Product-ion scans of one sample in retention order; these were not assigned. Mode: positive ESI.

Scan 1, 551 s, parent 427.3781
+ ≤ 10 %: 409.129 | ++ 10–50 %: 358.787	287.186	129.033	111.132 | +++ > 50 %: 268.922

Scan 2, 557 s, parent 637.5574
+ ≤ 10 %: 619.455	558.364	519.091	476.273	201.091 | ++ 10–50 %: 620.624	618.893	590.774	569.677	554.270	507.233	501.048	486.709	340.227 | +++ > 50 %: 602.470	568.785

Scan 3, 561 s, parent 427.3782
+ ≤ 10 %: 315.181	140.939 | ++ 10–50 %: 409.314	358.781	290.920	269.289 | +++ > 50 %: 287.072	268.748	129.058

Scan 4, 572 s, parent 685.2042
+ ≤ 10 %: 667.312	548.682	467.414	439.248	411.452 | ++ 10–50 %: 616.861	355.946	355.107	341.988	341.082 | +++ > 50 %: 429.985	429.052

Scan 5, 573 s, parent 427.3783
+ ≤ 10 %: 290.911 | ++ 10–50 %: 409.335	358.815	287.001	129.031	111.081 | +++ > 50 %: 268.950

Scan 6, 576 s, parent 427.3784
+ ≤ 10 %: 290.930	185.046 | ++ 10–50 %: 409.284	358.786	287.086	129.144	111.087 | +++ > 50 %: 268.858

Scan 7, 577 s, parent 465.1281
+ ≤ 10 %: 441.776	436.235	429.230	419.183	406.127	404.867	382.678	336.960	271.052 | ++ 10–50 %: 446.321	329.108	279.164	261.159 | +++ > 50 %: 447.721	447.137	396.789	171.138

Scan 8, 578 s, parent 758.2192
+ ≤ 10 %: 689.677	631.585	341.140	298.879	264.867 | ++ 10–50 %: 621.621	429.083	414.967 | +++ > 50 %: 502.950	280.989

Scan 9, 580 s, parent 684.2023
+ ≤ 10 %: 267.108 | ++ 10–50 %: 355.061	341.067 | +++ > 50 %: 428.979

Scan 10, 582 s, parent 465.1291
+ ≤ 10 %: 391.449	315.142	133.167	109.052 | ++ 10–50 %: 448.161	447.484	419.109	328.972	171.201 | +++ > 50 %: 396.689

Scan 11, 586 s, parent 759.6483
+ ≤ 10 %: 710.685	633.761	447.227	342.132	341.237	327.130	265.139 | ++ 10–50 %: 690.993	690.452	623.083	622.489	504.191	503.672	430.013	428.963	355.953 | +++ > 50 %: 282.007	281.089

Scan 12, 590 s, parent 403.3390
+ ≤ 10 %: 382.855	344.857	305.363	265.860	240.951 | ++ 10–50 %: 328.857	320.878	276.997	266.984	265.176	190.049 | +++ > 50 %: 334.946

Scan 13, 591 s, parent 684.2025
+ ≤ 10 %: 281.128 | ++ 10–50 %: 355.028	341.047 | +++ > 50 %: 428.943

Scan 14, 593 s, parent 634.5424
+ ≤ 10 %: 616.495	587.591	570.947	566.402	564.953	498.900	454.222	337.225 | ++ 10–50 %: 599.522	589.057	565.795	497.959 | +++ > 50 %: 617.370

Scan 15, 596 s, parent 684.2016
+ ≤ 10 %: 358.692	267.050 | ++ 10–50 %: 355.067	340.907 | +++ > 50 %: 428.964

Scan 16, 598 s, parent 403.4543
+ ≤ 10 %: 362.413	358.128	356.775	337.052	318.915	259.328	243.005	189.903 | ++ 10–50 %: 384.682	358.813	344.809	328.871	284.258	283.254	266.838	265.861 | +++ > 50 %: 385.241	334.807

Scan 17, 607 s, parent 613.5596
+ ≤ 10 %: 577.354	477.872	476.915	313.096	282.956	282.077	269.008	221.044 | ++ 10–50 %: 596.486	595.680	545.714	486.790	355.023	339.393 | +++ > 50 %: 544.781	358.059	357.098	356.131

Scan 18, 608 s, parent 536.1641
++ 10–50 %: 502.809	281.013 | +++ > 50 %: 518.795

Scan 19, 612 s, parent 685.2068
+ ≤ 10 %: 624.824	616.413	577.751	551.593	548.955	467.436 | ++ 10–50 %: 616.930	411.378	356.049	355.143	342.030	340.998	267.098 | +++ > 50 %: 429.922	428.976

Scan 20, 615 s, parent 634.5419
+ ≤ 10 %: 616.770	600.502	498.818	497.327	374.775	337.021	255.185 | ++ 10–50 %: 599.454	566.629	565.773	497.882 | +++ > 50 %: 617.526

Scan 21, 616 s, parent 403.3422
+ ≤ 10 %: 232.992 | ++ 10–50 %: 385.082	357.144	342.991	284.314	267.000	190.065 | +++ > 50 %: 334.882

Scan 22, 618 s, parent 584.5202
+ ≤ 10 %: 465.545	458.182	451.273	439.091 | ++ 10–50 %: 567.640	566.587	549.620	493.492	453.466	441.411	418.862	334.323	313.276	285.332 | +++ > 50 %: 567.104	516.724	515.794	311.383

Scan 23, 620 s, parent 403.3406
+ ≤ 10 %: 328.994	284.015	271.137	257.820	252.904	213.227 | ++ 10–50 %: 385.279	345.116	277.004	266.955	190.000 | +++ > 50 %: 334.857

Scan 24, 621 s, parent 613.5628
+ ≤ 10 %: 595.867	578.594	555.189	453.133	446.232	438.177	282.995	280.991	268.085 | ++ 10–50 %: 579.919	545.849	544.798	355.061	342.177	339.263 | +++ > 50 %: 357.975	357.089	356.000

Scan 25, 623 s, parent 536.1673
+ ≤ 10 %: 467.842 | ++ 10–50 %: 502.859 | +++ > 50 %: 518.755	281.029

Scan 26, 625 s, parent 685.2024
+ ≤ 10 %: 548.796	446.054	326.059 | ++ 10–50 %: 616.713	411.298	356.033	355.043	342.142	341.041 | +++ > 50 %: 429.886	428.955

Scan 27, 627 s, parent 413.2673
+ ≤ 10 %: 353.353	311.326	272.956	255.199	241.094	189.043 | ++ 10–50 %: 395.327	287.062	276.984 | +++ > 50 %: 344.779	301.159

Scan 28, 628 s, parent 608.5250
+ ≤ 10 %: 590.227	540.905	395.166	337.079 | ++ 10–50 %: 573.332	540.401	539.843	472.771	472.119 | +++ > 50 %: 591.388

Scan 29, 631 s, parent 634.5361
+ ≤ 10 %: 589.362	586.504	571.042	550.232	529.555	507.586	478.142	433.274	315.235 | ++ 10–50 %: 599.455	566.769	497.972	367.042	337.240	255.280 | +++ > 50 %: 617.480

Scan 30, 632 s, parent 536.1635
+ ≤ 10 %: 519.300	467.873 | ++ 10–50 %: 502.970 | +++ > 50 %: 518.758	281.125

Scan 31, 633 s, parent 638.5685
+ ≤ 10 %: 593.139	553.133	463.497	355.223	245.192 | ++ 10–50 %: 621.483	603.435	571.010	569.915	477.314	367.349	365.362	339.230 | +++ > 50 %: 341.257

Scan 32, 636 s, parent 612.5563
+ ≤ 10 %: 577.330	544.768	493.436	416.893	372.932	341.323	339.243	313.386	283.132	267.008	221.082 | ++ 10–50 %: 595.253	356.018	354.980	269.092 | +++ > 50 %: 356.976

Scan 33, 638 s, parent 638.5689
+ ≤ 10 %: 594.681	575.193	339.270 | ++ 10–50 %: 621.596	603.682	570.740	569.930	501.914	477.424	367.283	263.130 | +++ > 50 %: 365.359	341.261

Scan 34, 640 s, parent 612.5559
+ ≤ 10 %: 595.367	594.648	578.831	577.578	476.717	341.353	339.209	313.321	268.993 | ++ 10–50 %: 373.063	355.993 | +++ > 50 %: 356.993	355.005

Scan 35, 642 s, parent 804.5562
+ ≤ 10 %: 760.644	759.728	738.598	621.558	222.229 | ++ 10–50 %: 737.681	690.324	660.475	650.568	537.115	435.453 | +++ > 50 %: 661.271	184.166

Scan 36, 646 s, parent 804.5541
+ ≤ 10 %: 667.924	536.998 | ++ 10–50 %: 745.297	735.686 | +++ > 50 %: 184.122

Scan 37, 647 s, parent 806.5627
+ ≤ 10 %: 760.501	752.686	738.767	706.551	606.305	496.361 | ++ 10–50 %: 669.723	650.399	621.171	537.292 | +++ > 50 %: 661.405	184.094

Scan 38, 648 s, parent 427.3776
+ ≤ 10 %: 418.762	381.273	324.229	315.164	290.885	185.107	165.188	141.131 | ++ 10–50 %: 409.265	358.854	301.016	111.070 | +++ > 50 %: 287.004	269.214	268.702	129.039

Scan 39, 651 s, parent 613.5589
+ ≤ 10 %: 578.686	567.772	541.130	505.408	463.986	342.364	284.131	283.100	268.917	223.188 | ++ 10–50 %: 545.558	544.892	476.660	372.032	355.090 | +++ > 50 %: 358.050	356.962	356.046

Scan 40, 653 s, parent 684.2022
++ 10–50 %: 355.110	340.960 | +++ > 50 %: 428.933

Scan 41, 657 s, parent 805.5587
+ ≤ 10 %: 787.048	758.919	736.779	502.544 | ++ 10–50 %: 746.390	185.194 | +++ > 50 %: 184.039

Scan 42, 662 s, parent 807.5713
+ ≤ 10 %: 738.627	707.687	670.897	666.824	663.289	661.442	650.195	622.319 | ++ 10–50 %: 662.520	651.424	185.093 | +++ > 50 %: 184.002

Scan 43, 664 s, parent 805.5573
+ ≤ 10 %: 737.945	737.442	725.677	668.499	629.824	492.329 | ++ 10–50 %: 787.809	746.335	736.680 | +++ > 50 %: 184.092

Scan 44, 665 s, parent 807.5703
+ ≤ 10 %: 764.462	761.359	636.776	222.075	185.171 | ++ 10–50 %: 738.900	670.756	662.329	651.491	650.407 | +++ > 50 %: 184.118

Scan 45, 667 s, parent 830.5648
+ ≤ 10 %: 645.686	441.133 | ++ 10–50 %: 809.494	785.049	784.293	771.725	770.586	762.641	743.502	692.671	685.431	684.552	678.912	650.644	634.411	627.322	594.141 | +++ > 50 %: 605.443

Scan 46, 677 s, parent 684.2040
+ ≤ 10 %: 615.863	280.927 | ++ 10–50 %: 355.017	340.942 | +++ > 50 %: 428.965

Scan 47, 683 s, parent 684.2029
+ ≤ 10 %: 266.899 | ++ 10–50 %: 355.088	341.066 | +++ > 50 %: 428.953

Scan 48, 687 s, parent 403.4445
+ ≤ 10 %: 386.233	357.402	284.822	283.187	276.962	274.859	241.113	232.766	175.227 | ++ 10–50 %: 385.187	358.253	345.180	343.100	329.005	284.281	267.033	189.950 | +++ > 50 %: 334.899

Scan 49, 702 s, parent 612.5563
+ ≤ 10 %: 595.482	594.785	577.581	544.692	373.309	341.274	339.219	283.158	269.048	267.038	221.136 | ++ 10–50 %: 355.960	355.007 | +++ > 50 %: 356.982

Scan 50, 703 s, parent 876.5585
+ ≤ 10 %: 853.182	602.590 | ++ 10–50 %: 842.323	817.496 | +++ > 50 %: 808.657

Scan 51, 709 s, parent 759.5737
+ ≤ 10 %: 690.764	503.200	282.085 | ++ 10–50 %: 281.096	185.141 | +++ > 50 %: 184.066

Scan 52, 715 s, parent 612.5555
+ ≤ 10 %: 595.122	594.497	577.440	486.706	476.943	475.868	341.092	313.323	283.141	281.092	269.118	266.969	221.148 | ++ 10–50 %: 356.018 | +++ > 50 %: 356.970	355.022

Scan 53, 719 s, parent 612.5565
+ ≤ 10 %: 595.463	578.547	544.949	372.994	341.297	339.325	313.214	283.188	282.053	280.937	269.010 | ++ 10–50 %: 594.851	355.971	267.022 | +++ > 50 %: 357.014	354.994

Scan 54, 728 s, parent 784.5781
+ ≤ 10 %: 741.471	715.913	463.362 | ++ 10–50 %: 185.087 | +++ > 50 %: 599.379	184.053

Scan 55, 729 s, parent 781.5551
+ ≤ 10 %: 597.506	185.207 | ++ 10–50 %: 722.404	721.400 | +++ > 50 %: 184.041

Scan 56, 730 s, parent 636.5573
+ ≤ 10 %: 618.411	592.778	578.509	551.673	544.774	486.762	465.364	295.316	191.146 | ++ 10–50 %: 520.363	499.990	339.308	337.232 | +++ > 50 %: 619.552	601.468

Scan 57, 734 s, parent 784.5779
+ ≤ 10 %: 313.326	186.092 | ++ 10–50 %: 599.344	185.110 | +++ > 50 %: 184.037

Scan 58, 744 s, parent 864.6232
+ ≤ 10 %: 728.818 | ++ 10–50 %: 810.865	779.322 | +++ > 50 %: 806.558	804.569

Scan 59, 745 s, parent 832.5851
+ ≤ 10 %: 787.000	681.685	439.000	429.091	280.727 | ++ 10–50 %: 773.147	764.595	725.444	697.126	648.678	611.868	576.139	266.871 | +++ > 50 %: 355.024

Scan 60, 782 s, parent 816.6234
+ ≤ 10 %: 659.273	575.321	466.455	395.364	193.818 | ++ 10–50 %: 773.650	753.407	691.138	680.039	661.581	631.492	559.219	422.405	410.140	283.232	240.138 | +++ > 50 %: 758.409	675.464

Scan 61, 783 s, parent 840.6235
+ ≤ 10 %: 766.405 | ++ 10–50 %: 782.552	685.237 | +++ > 50 %: 780.549

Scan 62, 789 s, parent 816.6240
+ ≤ 10 %: 773.181	747.727	728.455	715.502	682.364	633.636	547.636	410.364	341.323 | ++ 10–50 %: 798.729	780.222	757.560	629.651 | +++ > 50 %: 758.539	675.528

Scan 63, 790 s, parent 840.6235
+ ≤ 10 %: 794.682	779.780	770.860	722.048 | ++ 10–50 %: 788.551	782.472	685.734 | +++ > 50 %: 780.409

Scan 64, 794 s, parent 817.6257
+ ≤ 10 %: 805.273	680.545	520.636	297.364 | ++ 10–50 %: 800.410	799.681	748.686	575.585	573.226	540.416	487.235	476.554	342.414 | +++ > 50 %: 759.504	676.537

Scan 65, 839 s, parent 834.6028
+ ≤ 10 %: 776.598	651.587	524.044	506.597	377.674	373.317 | ++ 10–50 %: 817.100	775.469	774.901	774.365	766.617	736.584	627.856	627.354	550.368 | +++ > 50 %: 747.387	649.606	208.057

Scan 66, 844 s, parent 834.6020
+ ≤ 10 %: 765.870	568.314	506.414	429.776	355.319 | ++ 10–50 %: 817.162	776.603	775.403	774.344	651.549	627.645	550.302	524.475	208.086 | +++ > 50 %: 747.451	649.664

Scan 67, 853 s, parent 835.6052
+ ≤ 10 %: 785.545	568.545 | ++ 10–50 %: 818.283	767.317	766.726	737.417	659.765	628.547	590.962	551.409	550.136	525.541	524.699	506.325	358.144 | +++ > 50 %: 775.758	748.400	650.569

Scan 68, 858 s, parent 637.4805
+ ≤ 10 %: 602.470 | ++ 10–50 %: 337.298	335.295	303.223 | +++ > 50 %: 359.165	357.194	301.160

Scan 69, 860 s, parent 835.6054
+ ≤ 10 %: 570.273	276.909 | ++ 10–50 %: 817.781	788.946	776.506	774.366	767.048	748.679	692.766	650.306	628.041	552.462	537.954	524.349	506.719	506.214 | +++ > 50 %: 551.286	550.338

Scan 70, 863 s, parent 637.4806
+ ≤ 10 %: 620.631	299.206 | ++ 10–50 %: 337.286	335.343	303.304 | +++ > 50 %: 359.167	357.132	301.149

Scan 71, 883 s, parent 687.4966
+ ≤ 10 %: 385.227 | ++ 10–50 %: 359.176	337.198 | +++ > 50 %: 407.153	351.155

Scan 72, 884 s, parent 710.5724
+ ≤ 10 %: 675.141	652.583	583.948	574.775	385.228	337.327	322.959 | ++ 10–50 %: 693.088	665.502	577.503	573.594	572.952	549.502	468.504	465.497	411.405 | +++ > 50 %: 439.361	437.419

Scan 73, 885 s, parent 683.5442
+ ≤ 10 %: 385.342	339.366	309.216 | ++ 10–50 %: 648.585	386.294	312.271	311.264 | +++ > 50 %: 666.380	338.319	337.220

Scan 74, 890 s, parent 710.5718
+ ≤ 10 %: 549.677	465.145	438.134	411.316	315.006 | ++ 10–50 %: 693.421	675.262	665.364	577.673	493.515 | +++ > 50 %: 439.416	437.445

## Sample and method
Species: Mus musculus
Mass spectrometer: LTQ-FT Thermo Scientific
Study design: Lipid droplets were isolated from hepatocytes of mice that were fed normal chow, fasted, or fed a high-fat diet. Lipidomic profiles of triacylglycerols and phospholipids were compared to see how nutritional stress changes the lipid droplet lipidome.
Sample: method: TG positive mode LC-MS, LTQ ion trap; genotype: wild type; treatment: fasted, normal chow diet; material: hepatocyte lipid droplets
Project: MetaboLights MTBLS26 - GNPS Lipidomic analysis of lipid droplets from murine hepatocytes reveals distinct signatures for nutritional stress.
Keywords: murine
